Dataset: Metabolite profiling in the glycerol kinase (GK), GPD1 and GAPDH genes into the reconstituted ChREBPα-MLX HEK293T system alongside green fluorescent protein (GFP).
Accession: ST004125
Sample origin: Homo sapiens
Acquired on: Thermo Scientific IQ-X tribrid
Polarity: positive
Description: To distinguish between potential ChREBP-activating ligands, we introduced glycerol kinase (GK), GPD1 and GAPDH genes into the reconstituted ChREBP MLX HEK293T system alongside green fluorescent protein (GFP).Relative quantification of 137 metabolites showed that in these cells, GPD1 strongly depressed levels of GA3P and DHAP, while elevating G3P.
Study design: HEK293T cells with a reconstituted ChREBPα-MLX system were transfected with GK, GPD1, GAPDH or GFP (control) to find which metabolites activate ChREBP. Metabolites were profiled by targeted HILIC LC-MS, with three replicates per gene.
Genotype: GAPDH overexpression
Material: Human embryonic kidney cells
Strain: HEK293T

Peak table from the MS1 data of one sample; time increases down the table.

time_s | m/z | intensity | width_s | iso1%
411 | 249.158 | 4.5e4 | 8 | -
413 | 266.124 | 6.2e5 | 8 | 11
413 | 283.042 | 1.7e5 | 9 | -
414 | 876.111 | 6.7e5 | 7 | 27
414 | 134.081 | 3.7e5 | 11 | -
414 | 333.087 | 2.7e5 | 8 | -
414 | 168.077 | 2.0e5 | 7 | -
414 | 574.096 | 1.7e5 | 8 | -
414 | 265.086 | 1.4e5 | 7 | -
414 | 518.093 | 1.3e5 | 6 | -
414 | 285.120 | 6.2e4 | 9 | -
414 | 201.621 | 6.1e4 | 8 | -
414 | 195.080 | 5.9e4 | 6 | -
414 | 133.032 | 5.2e4 | 23 | -
414 | 220.082 | 5.1e4 | 6 | -
414 | 791.048 | 4.2e4 | 6 | -
416 | 127.021 | 3.5e5 | 9 | -
416 | 380.113 | 2.6e5 | 10 | 17
416 | 196.074 | 2.0e5 | 18 | -
416 | 110.007 | 4.6e4 | 6 | -
416 | 274.188 | 4.0e4 | 17 | -
417 | 745.140 | 6.3e5 | 6 | 22
417 | 870.154 | 4.9e5 | 6 | 29
417 | 995.169 | 2.9e5 | 6 | -
417 | 370.096 | 1.6e5 | 6 | -
417 | 207.640 | 1.2e5 | 10 | -
418 | 163.978 | 5.0e5 | 10 | -
418 | 523.049 | 3.3e5 | 6 | -
418 | 398.034 | 3.2e5 | 6 | -
418 | 218.139 | 3.0e5 | 10 | -
418 | 165.055 | 2.7e5 | 6 | -
418 | 773.078 | 2.7e5 | 6 | -
418 | 539.023 | 2.6e5 | 10 | -
418 | 232.155 | 1.6e5 | 7 | -
418 | 414.008 | 1.2e5 | 10 | -
418 | 789.052 | 1.1e5 | 6 | -
418 | 170.082 | 1.0e5 | 7 | -
418 | 189.124 | 1.0e5 | 20 | -
418 | 205.097 | 8.9e4 | 9 | 25
418 | 98.060 | 6.8e4 | 12 | -
418 | 775.075 | 6.1e4 | 10 | -
418 | 541.020 | 6.0e4 | 12 | -
418 | 914.067 | 4.8e4 | 12 | -
418 | 157.061 | 4.3e4 | 29 | -
420 | 320.146 | 6.2e4 | 6 | -
420 | 97.076 | 4.7e4 | 14 | -
420 | 359.204 | 4.6e4 | 6 | -
421 | 121.063 | 3.7e5 | 9 | -
421 | 308.115 | 1.4e5 | 12 | -
421 | 352.093 | 1.2e5 | 24 | -
421 | 103.052 | 7.3e4 | 9 | -
421 | 197.104 | 7.0e4 | 6 | -
421 | 198.043 | 6.1e4 | 14 | -
421 | 75.057 | 6.0e4 | 7 | -
421 | 269.080 | 5.9e4 | 7 | -
421 | 119.720 | 5.2e4 | 10 | -
421 | 186.088 | 4.8e4 | 20 | -
421 | 249.108 | 4.3e4 | 6 | -
423 | 146.081 | 6.0e5 | 12 | 6
423 | 233.114 | 5.3e5 | 9 | 11
423 | 130.086 | 4.7e5 | 9 | -
423 | 234.098 | 4.5e5 | 9 | -
423 | 196.064 | 3.4e5 | 8 | 10
423 | 241.130 | 2.5e5 | 9 | -
423 | 214.091 | 2.4e5 | 30 | -
423 | 596.217 | 1.9e5 | 8 | 27
423 | 176.128 | 1.2e5 | 8 | -
423 | 458.225 | 9.5e4 | 9 | -
423 | 782.195 | 9.3e4 | 8 | -
423 | 120.075 | 8.7e4 | 12 | -
423 | 414.272 | 7.4e4 | 9 | -
423 | 246.182 | 6.7e4 | 9 | -
423 | 384.151 | 5.8e4 | 11 | -
423 | 179.038 | 5.5e4 | 6 | -
423 | 222.098 | 4.6e4 | 23 | -
423 | 290.172 | 4.0e4 | 11 | -
423 | 236.059 | 3.9e4 | 11 | -
424 | 148.097 | 5.6e5 | 6 | -
424 | 120.071 | 5.2e5 | 12 | -
424 | 265.031 | 3.2e5 | 11 | -
424 | 194.085 | 2.8e5 | 33 | -
424 | 249.037 | 2.7e5 | 8 | -
424 | 290.064 | 2.2e5 | 6 | -
424 | 422.107 | 2.0e5 | 8 | -
424 | 368.157 | 2.0e5 | 12 | 19
424 | 120.073 | 1.7e5 | 14 | -
424 | 276.119 | 1.6e5 | 8 | -
424 | 190.083 | 1.2e5 | 9 | -
424 | 346.161 | 7.7e4 | 9 | -
424 | 171.077 | 7.1e4 | 9 | -
424 | 382.173 | 6.9e4 | 12 | -
424 | 289.053 | 6.5e4 | 9 | -
424 | 146.093 | 6.4e4 | 11 | -
424 | 173.056 | 5.2e4 | 6 | -
424 | 279.048 | 4.0e4 | 6 | -
426 | 129.066 | 5.4e5 | 8 | -
426 | 219.027 | 3.8e5 | 9 | -
426 | 258.110 | 3.2e5 | 8 | -
426 | 206.048 | 2.6e5 | 8 | -
426 | 203.053 | 2.3e5 | 8 | -
